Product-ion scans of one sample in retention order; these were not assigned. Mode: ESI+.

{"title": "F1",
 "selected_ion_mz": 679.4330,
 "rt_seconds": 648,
 "peak_list": {"663.239": 31,"641.830": 30,"639.360": 46,"638.385": 71,"633.273": 36,"619.358": 45,"617.226": 38,"596.489": 44,"586.336": 30,"585.826": 31,"575.647": 35,"554.302": 39,"550.868": 30,"539.441": 100,"522.355": 39,"513.225": 48,"464.136": 34,"463.249": 30,"430.272": 44,"422.195": 29,"421.231": 30,"404.232": 34,"401.304": 31,"395.267": 30,"395.250": 53,"385.178": 65,"340.135": 36,"338.220": 41,"321.203": 35,"301.104": 31,"279.122": 70,"238.195": 55,"204.133": 36,"195.150": 31,"182.128": 31,"182.057": 35}}

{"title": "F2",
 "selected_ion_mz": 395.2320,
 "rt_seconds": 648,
 "peak_list": {"379.231": 4,"355.223": 11,"323.173": 5,"321.211": 12,"319.159": 4,"303.096": 5,"294.193": 4,"281.151": 4,"276.080": 10,"266.132": 21,"266.118": 5,"265.123": 100,"240.163": 7,"240.139": 4,"239.149": 17,"239.137": 31,"237.123": 7,"235.025": 4,"223.942": 4,"213.163": 4,"209.142": 4,"201.162": 4,"197.007": 5,"188.137": 7,"168.102": 5,"161.135": 4,"148.047": 4,"137.130": 6,"135.116": 4}}

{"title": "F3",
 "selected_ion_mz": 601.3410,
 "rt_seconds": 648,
 "peak_list": {"601.343": 92,"596.292": 24,"583.291": 35,"582.413": 64,"567.799": 25,"566.668": 21,"560.866": 27,"557.328": 22,"543.321": 31,"541.318": 46,"521.860": 25,"519.227": 35,"507.214": 29,"479.091": 37,"414.306": 20,"414.255": 27,"401.164": 24,"385.185": 51,"348.201": 25,"329.202": 36,"315.184": 24,"293.190": 23,"278.176": 23,"275.179": 54,"244.098": 24,"219.117": 21,"217.125": 21,"204.096": 32,"189.139": 44,"189.128": 55,"175.141": 32,"157.099": 22,"139.111": 32,"135.119": 25,"133.093": 20,"123.087": 100}}

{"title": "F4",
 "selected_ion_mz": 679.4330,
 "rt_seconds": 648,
 "peak_list": {"679.430": 100,"671.376": 4,"667.801": 4,"662.462": 4,"661.405": 11,"656.865": 4,"622.470": 3,"620.279": 3,"585.771": 9,"579.436": 4,"571.299": 4,"556.089": 7,"537.309": 7,"490.847": 4,"490.405": 4,"461.241": 3,"448.278": 3,"440.260": 5,"433.779": 3,"432.269": 8,"409.265": 4,"407.345": 4,"373.705": 8,"371.273": 4,"371.133": 3,"352.260": 4,"352.200": 5,"325.220": 7,"317.146": 4,"273.129": 3,"240.990": 3,"239.085": 3,"216.184": 4,"149.148": 5,"135.080": 4,"80.014": 4}}

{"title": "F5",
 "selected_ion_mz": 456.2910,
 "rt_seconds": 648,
 "peak_list": {"456.290": 100,"447.288": 30,"439.320": 15,"438.351": 26,"415.270": 15,"412.360": 15,"399.321": 22,"375.159": 24,"357.231": 24,"335.179": 15,"331.215": 18,"311.243": 16,"293.198": 21,"289.024": 15,"275.187": 32,"275.111": 57,"273.176": 43,"265.160": 15,"257.155": 26,"237.175": 16,"229.093": 17,"227.185": 19,"227.135": 23,"219.217": 16,"210.124": 22,"176.001": 18,"171.076": 15,"168.106": 21,"139.120": 31,"79.055": 15,"59.049": 15}}

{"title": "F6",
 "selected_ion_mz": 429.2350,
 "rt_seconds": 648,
 "peak_list": {"411.349": 21,"389.416": 52,"389.250": 36,"389.202": 24,"388.262": 24,"371.219": 24,"369.295": 59,"366.194": 17,"348.203": 24,"332.221": 33,"332.197": 20,"330.207": 22,"329.235": 27,"329.216": 18,"317.134": 61,"311.305": 28,"304.232": 24,"301.152": 100,"301.141": 18,"299.206": 37,"265.244": 51,"260.141": 27,"257.161": 30,"247.099": 24,"244.068": 18,"241.236": 21,"237.119": 36,"229.123": 18,"221.092": 22,"206.140": 17,"189.083": 17,"189.020": 25,"169.119": 19,"145.073": 22,"144.063": 18,"134.097": 34}}

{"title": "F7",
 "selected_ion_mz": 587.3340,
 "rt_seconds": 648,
 "peak_list": {"579.377": 36,"578.362": 55,"576.285": 56,"545.258": 39,"529.303": 47,"528.319": 95,"527.343": 41,"526.314": 55,"525.415": 33,"499.376": 39,"467.234": 35,"465.139": 100,"464.134": 36,"461.286": 52,"451.188": 36,"443.297": 44,"434.178": 80,"413.307": 33,"406.274": 36,"403.152": 56,"402.182": 53,"393.180": 35,"386.190": 33,"384.165": 35,"379.133": 73,"343.219": 36,"299.184": 35,"275.163": 36,"251.207": 85,"223.240": 45,"204.040": 41,"196.103": 36,"163.071": 65,"161.088": 42,"151.039": 71,"133.108": 36}}

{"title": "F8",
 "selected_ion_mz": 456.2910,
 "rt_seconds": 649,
 "peak_list": {"448.306": 61,"439.304": 36,"439.284": 52,"427.314": 30,"416.274": 32,"415.278": 31,"411.254": 35,"399.314": 36,"399.248": 34,"390.246": 32,"389.268": 43,"374.190": 100,"369.162": 55,"345.296": 38,"343.111": 29,"333.175": 27,"328.055": 45,"277.147": 27,"273.166": 32,"254.151": 34,"204.182": 56,"200.102": 34,"190.127": 83,"175.112": 31,"158.919": 34,"147.115": 35,"143.105": 31,"135.046": 52,"134.099": 29,"123.083": 27,"117.091": 31,"69.072": 30,"58.062": 36}}

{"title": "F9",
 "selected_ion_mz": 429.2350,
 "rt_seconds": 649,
 "peak_list": {"412.228": 38,"378.185": 87,"347.356": 27,"347.208": 26,"345.231": 26,"345.200": 35,"323.246": 26,"313.232": 29,"311.293": 24,"311.211": 28,"298.193": 100,"297.144": 37,"285.138": 24,"277.125": 55,"270.133": 30,"264.117": 52,"263.180": 35,"263.117": 26,"245.157": 29,"235.130": 26,"233.157": 26,"230.138": 40,"221.981": 27,"211.178": 30,"209.124": 29,"207.141": 26,"206.106": 31,"195.103": 27,"189.020": 52,"173.133": 24,"171.128": 30,"171.008": 53,"162.086": 33,"123.079": 37,"122.100": 48,"114.097": 31}}

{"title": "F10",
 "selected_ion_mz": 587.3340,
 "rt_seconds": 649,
 "peak_list": {"587.340": 100,"569.653": 6,"564.372": 5,"552.392": 6,"552.302": 6,"543.374": 6,"538.831": 6,"529.391": 7,"518.369": 5,"516.336": 5,"508.343": 5,"504.957": 6,"502.287": 5,"493.277": 5,"483.124": 4,"476.283": 6,"463.237": 6,"449.203": 5,"443.142": 5,"413.305": 5,"408.031": 5,"393.093": 7,"359.233": 5,"329.185": 5,"321.134": 5,"285.079": 5,"277.119": 5,"275.146": 4,"259.139": 5,"257.196": 4,"237.119": 14,"209.168": 5,"194.105": 10,"137.096": 5,"135.051": 7,"110.068": 5}}

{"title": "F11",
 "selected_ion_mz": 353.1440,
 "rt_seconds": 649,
 "peak_list": {"336.246": 36,"325.164": 39,"313.257": 27,"313.201": 26,"308.301": 31,"307.187": 31,"300.287": 49,"298.190": 100,"276.242": 34,"271.104": 76,"271.090": 57,"255.177": 35,"250.164": 29,"236.128": 35,"224.158": 41,"206.111": 26,"189.018": 58,"183.057": 31,"173.115": 43,"171.008": 25,"163.890": 49,"163.113": 25,"151.093": 25,"131.104": 35,"127.056": 32,"117.069": 46,"110.111": 45,"107.082": 25,"97.068": 74,"95.086": 90,"95.048": 30,"94.075": 44,"93.069": 25,"83.091": 49,"81.073": 36,"77.038": 54}}

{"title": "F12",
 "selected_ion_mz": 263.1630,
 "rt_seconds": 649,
 "peak_list": {"263.165": 25,"249.122": 42,"249.068": 89,"249.057": 80,"248.155": 50,"235.138": 44,"235.128": 34,"234.138": 20,"233.128": 30,"222.136": 65,"222.127": 64,"221.100": 22,"218.091": 22,"208.116": 44,"208.107": 35,"208.047": 46,"207.105": 49,"194.115": 48,"194.105": 20,"179.108": 22,"179.097": 18,"171.088": 28,"152.966": 24,"151.078": 53,"145.109": 33,"138.983": 19,"138.098": 27,"137.065": 19,"135.087": 22,"123.085": 100,"121.951": 26,"119.092": 20,"109.071": 28,"109.065": 60,"105.072": 19,"83.085": 30}}

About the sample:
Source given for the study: cover crops
Preparation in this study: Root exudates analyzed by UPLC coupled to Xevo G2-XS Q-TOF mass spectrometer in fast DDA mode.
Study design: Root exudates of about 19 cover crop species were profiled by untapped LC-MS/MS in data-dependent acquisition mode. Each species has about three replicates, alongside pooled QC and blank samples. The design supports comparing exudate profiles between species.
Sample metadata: material: root exudate
Project: CoverCrop RootExudates LCMS/MS DDA
Tags: cover crops
Accession: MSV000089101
